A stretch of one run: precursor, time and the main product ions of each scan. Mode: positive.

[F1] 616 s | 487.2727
109.0744 26
112.1124 24
115.9705 25
156.9908 33
203.1052 39
203.1408 59
209.1248 31
213.9328 26
219.1774 100
259.1707 37
277.9520 26
278.0890 29
295.2342 26
302.2708 29
307.0765 27
336.1288 52
370.6630 25
444.1777 25

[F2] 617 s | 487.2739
81.0674 12
145.1113 15
159.0130 14
175.1497 14
184.0320 12
201.1799 15
219.1764 23
279.9688 14
291.1220 11
308.3056 12
320.0852 12
326.2756 32
352.0115 12
479.7637 11
481.2608 12
482.2451 14
485.7711 16
487.2700 100

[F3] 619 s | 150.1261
124.0611 8
150.1285 100

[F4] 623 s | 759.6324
125.0006 5
184.0755 100
185.0775 6
756.4976 5
756.9963 5
759.6390 9

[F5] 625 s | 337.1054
157.1228 7
213.0903 7
241.8765 11
250.1364 7
251.9105 11
299.0681 14
303.1656 6
311.1516 12
317.2122 11
324.9226 7
335.2017 19
337.1070 100

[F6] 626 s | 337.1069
154.0648 10
209.9185 6
232.0007 10
235.0958 8
262.8197 10
293.2546 8
296.3032 7
319.1472 8
319.2556 9
319.2901 7
337.1086 100

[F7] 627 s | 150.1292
91.0557 12
132.0930 11
135.1020 9
150.1275 100

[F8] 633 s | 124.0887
80.0495 6
107.0616 5
115.9622 5
124.0881 100

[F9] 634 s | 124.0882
115.9674 6
124.0879 100

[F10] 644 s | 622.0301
231.9311 3
236.1951 4
248.9823 5
252.9345 3
298.3270 5
331.9541 3
425.1801 4
457.9691 4
475.9792 6
494.0086 5
540.0173 11
558.0118 4
619.2904 3
619.3721 21
619.5082 4
620.3770 7
620.4548 4
622.0298 100

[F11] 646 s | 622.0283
127.1511 6
137.0565 4
227.9293 7
227.9728 4
247.9406 7
252.9980 4
254.9295 5
287.9443 6
330.0134 4
379.0872 5
393.9688 8
457.9905 6
475.9948 8
540.0135 15
574.3950 4
619.3661 32
619.5427 6
622.0292 100

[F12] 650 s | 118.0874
76.9330 5
118.0868 100

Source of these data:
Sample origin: Mus musculus
Instrument: maXis
Preparation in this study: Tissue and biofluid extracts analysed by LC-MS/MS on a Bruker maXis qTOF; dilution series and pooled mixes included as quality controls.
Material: brain
Treatment: poly I:C, Streptococcus
Project: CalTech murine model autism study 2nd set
